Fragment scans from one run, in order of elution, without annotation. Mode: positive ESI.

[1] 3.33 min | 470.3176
```text
(93.016 7)
(110.046 66)
(111.051 8)
(120.056 8)
(130.043 12)
(147.020 7)
(151.063 6)
(156.055 100)
(157.059 7)
(208.162 5)
(237.092 5)
(297.124 9)
(299.739 5)
(332.186 5)
(388.143 6)
(422.301 11)
(423.298 7)
(424.307 6)
(450.287 6)
(467.292 10)
(468.304 47)
(470.317 71)
```

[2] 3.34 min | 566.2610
```text
(72.050 7)
(120.056 4)
(130.041 8)
(132.058 18)
(143.022 33)
(158.061 6)
(159.072 11)
(166.066 6)
(170.041 5)
(187.069 19)
(239.066 8)
(256.094 5)
(265.141 9)
(274.107 100)
(275.111 18)
(276.112 4)
(284.093 17)
(302.102 59)
(303.104 12)
(468.296 5)
```

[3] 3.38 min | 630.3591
```text
(70.034 7)
(110.044 9)
(120.057 13)
(129.078 12)
(159.070 11)
(256.114 7)
(422.297 12)
(436.319 10)
(466.323 13)
(468.305 39)
(469.309 12)
(502.327 40)
(503.328 14)
(532.334 18)
(550.348 100)
(551.350 35)
(568.354 51)
(569.362 16)
(586.368 9)
(612.350 33)
(613.348 10)
(630.360 75)
```

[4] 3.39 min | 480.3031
```text
(95.033 18)
(109.075 5)
(120.057 5)
(124.064 10)
(125.070 7)
(129.078 6)
(156.054 8)
(168.056 80)
(169.061 8)
(170.070 7)
(259.076 5)
(389.281 5)
(391.256 9)
(407.283 12)
(418.258 5)
(436.274 15)
(436.311 7)
(437.289 7)
(445.276 8)
(446.274 7)
(477.311 9)
(480.302 100)
```

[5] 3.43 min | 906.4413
```text
(120.055 15)
(129.078 30)
(240.118 24)
(249.107 4)
(258.131 16)
(275.159 40)
(276.164 8)
(277.105 13)
(328.157 10)
(356.153 46)
(357.155 13)
(386.193 7)
(387.196 6)
(404.209 14)
(405.207 12)
(406.212 5)
(503.226 23)
(504.228 11)
(551.281 11)
(552.283 5)
(632.272 5)
(906.441 100)
```

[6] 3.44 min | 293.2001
```text
(83.057 5)
(86.068 7)
(93.042 6)
(95.021 7)
(99.054 5)
(105.042 9)
(110.046 70)
(111.028 8)
(119.061 6)
(120.057 5)
(130.040 11)
(132.058 100)
(133.077 12)
(137.022 7)
(151.090 40)
(156.055 20)
(157.029 5)
(171.043 5)
(178.069 6)
(229.058 10)
(234.108 7)
(277.209 8)
```

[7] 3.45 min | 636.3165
```text
(139.089 14)
(151.091 23)
(155.085 12)
(162.002 9)
(173.099 5)
(177.108 6)
(179.029 21)
(233.043 9)
(275.190 7)
(292.142 11)
(293.200 100)
(294.203 21)
(308.080 17)
(424.191 5)
```

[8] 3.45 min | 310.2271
```text
(68.019 6)
(95.058 5)
(108.054 6)
(110.046 7)
(138.105 25)
(264.217 6)
(274.205 6)
(282.230 5)
(290.202 5)
(292.216 100)
(293.219 13)
(294.227 5)
(310.227 64)
```

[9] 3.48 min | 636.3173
```text
(139.089 12)
(151.090 22)
(155.086 8)
(162.001 10)
(173.099 6)
(177.013 6)
(177.108 5)
(179.030 23)
(233.044 7)
(275.188 8)
(293.199 100)
(294.203 23)
(308.079 22)
```

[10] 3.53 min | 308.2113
```text
(122.036 9)
(136.053 7)
(179.111 15)
(192.121 5)
(262.203 17)
(290.200 100)
(291.204 15)
(308.211 98)
```

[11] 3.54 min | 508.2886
```text
(162.034 5)
(246.135 28)
(292.142 100)
(293.147 24)
(508.287 4)
```

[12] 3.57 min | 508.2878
```text
(162.034 4)
(246.135 35)
(247.135 6)
(275.115 7)
(292.143 100)
(293.145 23)
(508.284 7)
```

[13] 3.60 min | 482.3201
```text
(86.067 8)
(110.046 29)
(113.033 6)
(120.058 6)
(129.078 11)
(137.072 8)
(139.089 7)
(153.019 11)
(155.085 17)
(156.054 21)
(174.057 7)
(256.078 5)
(277.204 6)
(293.200 7)
(295.213 7)
(303.014 5)
(353.226 6)
(387.191 9)
(436.311 25)
(437.311 6)
(480.309 13)
(482.319 100)
```

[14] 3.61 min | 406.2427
```text
(103.028 6)
(131.026 76)
(132.030 8)
(187.105 5)
(188.088 100)
(189.092 14)
(202.105 10)
(406.242 22)
```

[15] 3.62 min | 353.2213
```text
(95.058 5)
(123.018 5)
(190.049 5)
(208.945 4)
(279.088 4)
(289.037 11)
(293.127 4)
(307.048 7)
(351.166 5)
(351.209 18)
(353.220 100)
```

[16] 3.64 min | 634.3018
```text
(75.993 6)
(125.072 8)
(130.025 8)
(143.989 7)
(151.090 8)
(153.069 11)
(162.001 28)
(165.070 26)
(171.082 8)
(177.014 14)
(177.108 6)
(179.028 58)
(180.033 6)
(233.043 26)
(245.044 8)
(245.178 7)
(263.188 11)
(291.184 100)
(292.188 19)
(293.198 11)
(308.080 60)
(309.082 9)
```

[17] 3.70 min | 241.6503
```text
(81.041 5)
(83.032 11)
(93.017 9)
(93.042 5)
(95.033 8)
(95.059 7)
(97.074 5)
(109.075 7)
(110.046 100)
(111.051 7)
(121.015 5)
(121.077 5)
(139.029 5)
(156.056 22)
```

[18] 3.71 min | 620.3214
```text
(277.205 6)
(289.933 6)
(290.914 4)
(295.215 19)
(296.219 4)
(331.944 8)
(351.953 8)
(353.947 4)
(393.963 19)
(395.959 4)
(413.972 14)
(415.966 10)
(455.983 18)
(457.976 5)
(475.989 17)
(477.986 33)
(540.003 100)
(541.006 11)
(558.014 33)
```

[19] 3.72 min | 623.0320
```text
(139.089 6)
(162.001 21)
(179.029 23)
(233.044 7)
(277.204 11)
(289.932 6)
(295.215 13)
(331.944 11)
(351.952 7)
(393.964 17)
(413.971 11)
(415.967 11)
(455.982 16)
(457.980 5)
(473.264 12)
(475.990 16)
(477.986 34)
(540.004 89)
(541.005 7)
(545.288 9)
(558.015 26)
(623.031 100)
```

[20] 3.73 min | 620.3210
```text
(139.089 11)
(162.002 32)
(179.029 51)
(233.044 11)
(277.204 21)
(295.215 24)
(308.079 10)
(331.944 10)
(353.206 14)
(393.963 18)
(413.972 15)
(415.965 12)
(455.252 9)
(455.983 21)
(473.263 28)
(475.989 21)
(477.985 36)
(540.004 100)
(541.007 10)
(545.290 13)
(558.015 33)
(620.319 8)
```

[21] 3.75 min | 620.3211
```text
(139.088 10)
(162.001 36)
(179.029 49)
(233.046 9)
(277.204 18)
(295.215 24)
(308.081 10)
(331.944 13)
(351.950 10)
(353.207 11)
(393.964 22)
(413.970 16)
(415.966 15)
(455.984 17)
(473.263 15)
(475.990 23)
(477.987 41)
(491.272 8)
(540.004 100)
(541.007 11)
(545.287 10)
(558.014 32)
```

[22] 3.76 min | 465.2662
```text
(84.050 5)
(109.075 7)
(135.990 12)
(136.040 8)
(139.088 8)
(152.035 35)
(153.020 100)
(154.005 8)
(154.019 10)
(249.207 5)
(277.205 16)
(293.198 9)
(295.217 5)
(446.270 5)
(447.255 17)
(448.257 10)
```

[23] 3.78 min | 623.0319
```text
(162.002 9)
(179.029 13)
(269.923 5)
(289.932 8)
(291.927 4)
(295.217 6)
(331.945 8)
(351.950 9)
(353.948 5)
(393.965 19)
(413.971 15)
(415.967 12)
(455.982 17)
(457.979 5)
(475.989 23)
(477.985 38)
(478.987 5)
(540.004 100)
(541.006 9)
(558.014 32)
(559.020 5)
(623.032 100)
```

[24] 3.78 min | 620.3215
```text
(162.001 10)
(179.029 9)
(277.203 5)
(289.932 6)
(291.927 5)
(295.216 7)
(331.944 12)
(351.951 7)
(353.949 6)
(373.955 6)
(393.965 18)
(413.971 16)
(415.966 14)
(455.983 18)
(457.979 7)
(471.247 5)
(475.989 22)
(477.986 36)
(478.978 5)
(540.004 100)
(541.008 14)
(558.014 37)
```

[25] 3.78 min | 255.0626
```text
(154.043 9)
(181.057 100)
(182.059 12)
(209.053 60)
(210.059 5)
(227.066 88)
(255.066 5)
```

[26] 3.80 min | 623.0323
```text
(289.931 6)
(290.916 4)
(331.943 10)
(351.952 6)
(393.963 18)
(413.971 10)
(415.968 12)
(455.983 15)
(457.980 5)
(475.989 18)
(477.986 28)
(540.003 82)
(541.005 9)
(558.015 26)
(623.031 100)
```

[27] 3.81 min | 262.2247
```text
(88.047 21)
(118.063 13)
(122.054 5)
(127.008 24)
(171.002 8)
(186.087 5)
(214.200 100)
(215.203 11)
(262.225 36)
```

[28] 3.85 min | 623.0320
```text
(269.923 4)
(289.932 6)
(331.944 8)
(351.951 8)
(353.946 5)
(393.962 17)
(395.957 4)
(413.970 11)
(415.966 12)
(455.983 15)
(457.979 6)
(475.990 17)
(477.986 32)
(540.003 90)
(541.006 9)
(558.015 26)
(623.032 100)
```

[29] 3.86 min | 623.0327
```text
(289.933 5)
(329.948 4)
(331.943 11)
(351.952 5)
(393.964 17)
(395.960 4)
(413.971 10)
(415.966 12)
(455.983 17)
(475.988 14)
(477.985 33)
(540.005 84)
(541.008 6)
(558.015 25)
(623.031 100)
```

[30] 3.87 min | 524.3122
```text
(84.052 7)
(109.074 6)
(127.008 18)
(136.038 8)
(137.075 7)
(139.051 5)
(145.021 45)
(147.023 5)
(185.078 13)
(246.134 6)
(292.146 36)
(293.150 8)
(340.946 5)
(421.245 67)
(422.247 14)
(423.246 6)
(466.167 5)
(480.318 100)
(481.325 28)
(482.333 8)
(524.309 9)
```

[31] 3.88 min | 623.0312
```text
(289.930 6)
(331.943 10)
(333.940 4)
(351.952 7)
(353.946 4)
(373.957 4)
(393.964 19)
(413.971 12)
(415.965 11)
(455.983 17)
(457.979 5)
(475.989 18)
(477.986 37)
(540.003 90)
(541.008 11)
(558.016 28)
(623.032 100)
```

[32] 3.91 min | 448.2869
```text
(136.039 100)
(137.023 15)
(448.286 17)
```

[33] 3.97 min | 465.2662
```text
(107.022 5)
(110.008 4)
(119.017 5)
(135.992 6)
(136.039 16)
(139.090 7)
(151.061 4)
(153.019 100)
(154.021 14)
(156.054 6)
(161.074 4)
(277.205 7)
(463.271 6)
```

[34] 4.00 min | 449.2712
```text
(136.038 24)
(137.023 100)
(138.026 6)
(277.205 6)
(295.213 5)
(431.259 12)
(432.262 5)
```

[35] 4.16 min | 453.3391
```text
(70.035 8)
(95.059 5)
(112.061 9)
(116.046 18)
(130.075 6)
(158.072 34)
(175.100 28)
(261.208 4)
(376.276 10)
(418.304 11)
(419.303 4)
(435.326 100)
(436.333 26)
(437.336 5)
(451.317 5)
(453.338 9)
```

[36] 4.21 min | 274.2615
```text
(70.034 4)
(85.072 1)
(88.048 8)
(102.065 5)
(106.060 10)
(212.223 1)
(230.232 3)
(256.250 19)
(257.252 3)
(274.261 100)
```

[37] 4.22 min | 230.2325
```text
(85.074 3)
(105.042 3)
(130.978 7)
(149.062 3)
(212.222 23)
(213.224 3)
(230.232 100)
```

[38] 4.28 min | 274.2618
```text
(86.029 11)
(88.046 4)
(95.058 7)
(100.049 14)
(131.062 5)
(212.223 4)
(230.231 5)
(235.158 5)
(254.234 100)
(255.236 11)
(256.245 9)
(272.244 15)
(274.262 62)
```

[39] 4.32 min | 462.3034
```text
(95.058 5)
(109.075 6)
(136.039 100)
(137.021 8)
(137.041 8)
(139.088 7)
(165.143 10)
(269.185 5)
(277.203 4)
(311.237 4)
(462.301 27)
```

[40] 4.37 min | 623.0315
```text
(289.932 4)
(291.926 5)
(311.938 4)
(331.945 9)
(333.937 5)
(351.954 7)
(353.948 5)
(373.958 4)
(393.964 21)
(395.959 5)
(413.971 14)
(415.968 14)
(455.983 21)
(457.977 5)
(475.990 21)
(477.985 37)
(478.986 4)
(540.004 99)
(541.009 8)
(558.014 31)
(623.032 100)
```

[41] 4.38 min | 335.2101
```text
(157.078 5)
(158.978 5)
(188.103 5)
(317.198 5)
(333.194 18)
(335.208 100)
```

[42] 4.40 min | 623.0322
```text
(287.937 4)
(289.932 7)
(329.948 5)
(331.945 10)
(351.951 7)
(353.946 5)
(393.963 20)
(413.972 16)
(415.965 12)
(455.984 17)
(457.980 4)
(475.989 19)
(477.986 32)
(540.004 92)
(541.007 9)
(558.016 23)
(623.031 100)
```

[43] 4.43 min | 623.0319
```text
(269.923 4)
(289.930 6)
(290.915 4)
(331.945 10)
(333.938 4)
(351.950 6)
(393.964 17)
(395.960 4)
(413.970 11)
(415.968 13)
(455.983 18)
(457.980 6)
(475.989 20)
(477.987 35)
(540.005 85)
(541.006 10)
(558.014 30)
(623.032 100)
```

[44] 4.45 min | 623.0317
```text
(289.931 9)
(290.916 4)
(331.946 11)
(351.951 7)
(373.954 4)
(393.964 22)
(413.971 12)
(415.967 12)
(455.984 18)
(457.979 6)
(475.990 20)
(477.986 32)
(478.983 4)
(540.004 94)
(541.009 11)
(558.015 31)
(623.032 100)
```

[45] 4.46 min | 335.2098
```text
(133.077 3)
(232.193 3)
(317.199 10)
(333.160 3)
(333.195 3)
(335.209 100)
```

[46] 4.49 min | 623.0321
```text
(269.926 5)
(289.931 6)
(331.944 10)
(351.951 5)
(393.964 18)
(395.958 4)
(413.971 10)
(415.967 10)
(455.983 12)
(457.978 5)
(475.991 17)
(477.985 29)
(478.986 4)
(540.004 92)
(541.005 8)
(558.016 27)
(623.032 100)
```

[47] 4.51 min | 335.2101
```text
(77.008 5)
(81.042 6)
(98.949 5)
(161.077 8)
(164.095 4)
(166.010 4)
(173.031 4)
(195.080 9)
(211.047 4)
(221.135 4)
(224.098 4)
(229.059 4)
(241.060 7)
(259.067 5)
(296.249 8)
(317.165 5)
(333.199 15)
(335.209 100)
```

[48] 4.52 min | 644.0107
```text
(155.087 8)
(161.113 7)
(173.098 7)
(277.207 10)
(278.205 6)
(279.218 37)
(295.214 9)
(297.229 11)
(315.243 7)
(331.180 12)
(333.194 92)
(334.209 15)
(335.209 100)
(336.212 10)
(337.226 100)
(338.228 10)
(351.180 6)
(353.189 13)
(359.210 6)
(371.202 54)
(372.208 7)
(389.216 9)
```

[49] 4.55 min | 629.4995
```text
(81.040 9)
(113.067 7)
(135.092 7)
(147.095 5)
(151.125 7)
(159.097 5)
(243.199 9)
(261.205 6)
(279.221 86)
(280.226 15)
(297.234 15)
(298.235 7)
(315.238 6)
(353.199 6)
(359.210 12)
(371.204 12)
(389.221 6)
(396.205 6)
(437.189 100)
(438.191 22)
(439.197 8)
(627.362 6)
```

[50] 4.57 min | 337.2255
```text
(259.113 3)
(296.244 4)
(335.178 3)
(335.208 12)
(337.225 100)
```

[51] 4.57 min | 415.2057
```text
(91.027 10)
(107.059 13)
(117.045 4)
(119.061 100)
(120.064 15)
(135.058 18)
(353.189 8)
(371.206 6)
```

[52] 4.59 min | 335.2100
```text
(105.046 3)
(112.091 1)
(121.075 2)
(133.079 2)
(169.032 2)
(195.079 3)
(211.047 4)
(213.065 3)
(219.079 2)
(223.048 3)
(225.062 2)
(225.092 2)
(229.061 4)
(231.069 2)
(241.063 2)
(247.072 6)
(259.072 4)
(261.207 2)
(277.084 2)
(294.232 3)
(333.175 2)
(335.209 100)
```

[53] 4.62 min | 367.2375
```text
(305.195 1)
(320.212 1)
(337.195 1)
(349.225 11)
(350.228 2)
(353.182 1)
(365.098 1)
(365.217 2)
(367.237 100)
```

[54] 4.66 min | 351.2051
```text
(119.063 5)
(156.993 5)
(181.030 5)
(195.048 7)
(211.079 9)
(213.062 11)
(229.061 5)
(231.075 8)
(237.066 6)
(285.095 7)
(333.193 23)
(335.195 6)
(349.185 7)
(349.220 6)
(351.204 100)
```

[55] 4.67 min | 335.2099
```text
(79.025 4)
(91.024 5)
(105.045 4)
(107.060 4)
(136.909 4)
(235.114 4)
(294.234 6)
(316.979 4)
(333.195 12)
(335.210 100)
```

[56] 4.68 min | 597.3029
```text
(95.057 4)
(98.957 5)
(154.989 14)
(173.001 4)
(261.024 4)
(263.225 8)
(335.063 5)
(337.264 100)
(338.267 25)
```

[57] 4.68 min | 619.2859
```text
(264.996 12)
(283.007 20)
(289.930 7)
(290.917 4)
(331.941 7)
(337.265 12)
(351.952 7)
(353.948 4)
(393.963 20)
(413.973 12)
(415.966 13)
(439.217 16)
(440.223 5)
(455.983 17)
(457.227 8)
(457.977 5)
(475.989 20)
(477.986 41)
(540.004 100)
(541.010 7)
(558.014 28)
(619.285 31)
```

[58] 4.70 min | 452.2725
```text
(86.069 5)
(94.997 8)
(97.072 5)
(127.026 6)
(135.094 9)
(148.053 5)
(154.987 7)
(155.082 5)
(163.128 6)
(194.101 6)
(280.249 7)
(281.264 4)
(309.169 6)
(311.247 93)
(312.255 11)
(318.234 6)
(336.241 8)
(337.222 15)
(338.184 9)
(338.229 5)
(421.260 5)
(450.314 100)
```

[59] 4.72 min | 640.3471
```text
(122.035 11)
(140.047 13)
(152.049 13)
(188.073 33)
(189.077 6)
(206.086 6)
(220.022 8)
(294.059 7)
(337.265 100)
(338.267 17)
(538.290 15)
(539.296 6)
(556.303 36)
(557.302 10)
(586.316 4)
```

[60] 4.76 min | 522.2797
```text
(81.041 4)
(88.011 9)
(98.958 12)
(106.023 5)
(109.076 7)
(154.989 18)
(167.958 5)
(173.001 15)
(245.213 6)
(263.224 11)
(337.265 100)
(338.268 24)
(350.261 12)
```

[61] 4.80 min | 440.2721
```text
(81.038 8)
(94.000 16)
(112.016 11)
(120.054 8)
(121.999 36)
(140.011 100)
(141.016 11)
(161.085 7)
(184.054 9)
(257.056 7)
(273.087 7)
(299.246 21)
(310.281 6)
(337.201 10)
(351.173 24)
(357.137 12)
(369.186 24)
(387.198 9)
(394.332 11)
(396.342 56)
(397.339 12)
(437.190 8)
```

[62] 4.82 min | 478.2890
```text
(95.058 5)
(154.989 4)
(263.224 4)
(306.268 19)
(307.271 5)
(337.264 100)
(338.268 26)
```

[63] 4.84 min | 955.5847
```text
(216.048 5)
(263.222 5)
(306.269 7)
(337.265 86)
(338.267 19)
(417.234 6)
(460.277 28)
(461.283 5)
(478.290 100)
(479.292 26)
```

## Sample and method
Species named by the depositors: Several mushrooms species
Acquired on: impact HD
Study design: Wild mushroom fruiting bodies collected at a regional mushroom festival were profiled by untargeted LC-MS/MS to catalogue their metabolites. Samples are many different species with no treatment groups; blanks and QC runs are included.
Extract: methanol
Setting: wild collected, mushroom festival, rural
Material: mushroom fruiting body tissue
Title: Mount Pisgah Mushrooms 2019 Samples
Tags: Mushrooms, Mount Pisgah
